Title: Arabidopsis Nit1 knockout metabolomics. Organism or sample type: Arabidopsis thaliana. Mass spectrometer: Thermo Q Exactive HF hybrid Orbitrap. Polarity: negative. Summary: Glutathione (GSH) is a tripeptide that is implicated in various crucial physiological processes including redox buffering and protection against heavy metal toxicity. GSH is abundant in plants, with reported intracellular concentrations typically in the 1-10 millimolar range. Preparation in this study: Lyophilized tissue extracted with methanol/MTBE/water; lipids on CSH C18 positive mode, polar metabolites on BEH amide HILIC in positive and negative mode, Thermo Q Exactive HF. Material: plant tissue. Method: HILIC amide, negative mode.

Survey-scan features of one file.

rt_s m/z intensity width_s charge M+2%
582 289.0333 2.9e5 4 1 -
582 419.1070 2.5e5 2 1 -
582 243.8994 1.8e6 7 - -
584 343.9945 3.1e5 11 1 -
584 135.0288 8.9e5 5 - -
584 147.0289 7.4e5 9 - -
584 352.9973 4.8e5 4 1 57
584 302.1361 2.1e5 15 1 -
584 134.0166 1.1e6 10 - -
584 422.0881 7.3e5 3 1 -
586 418.0844 1.2e6 3 1 4
586 325.0779 7.0e5 3 1 -
586 174.9554 2.9e5 23 - -
586 440.0663 2.4e5 3 1 -
587 500.1022 2.1e6 2 1 9
588 226.9091 5.0e5 1 - -
588 418.0434 3.5e5 2 - -
588 224.9087 2.3e5 1 - -
588 100.9324 3.6e5 15 - -
588 131.9831 1.4e6 2 - -
589 730.8817 5.1e5 4 - -
589 274.0458 2.7e5 4 - -
590 86.9925 1.5e6 8 1 12
590 259.0227 1.3e6 3 - -
590 159.5301 4.4e5 2 - -
590 588.9054 3.5e5 5 - -
590 70.9975 1.7e6 4 - -
590 515.0151 9.3e5 2 - -
590 729.8823 4.8e5 2 - -
590 161.4545 3.7e5 3 - -
590 156.5580 3.6e5 3 - -
590 71.9984 3.1e5 4 - -
590 177.9655 2.9e6 11 - -
590 68.2394 2.5e6 7 - -
590 614.9010 1.4e6 5 - -
590 68.2406 1.4e6 6 - -
590 401.0345 1.4e6 2 - -
590 615.9020 1.2e6 5 - -
590 472.9253 1.0e6 6 - -
590 474.9231 7.7e5 5 1 -
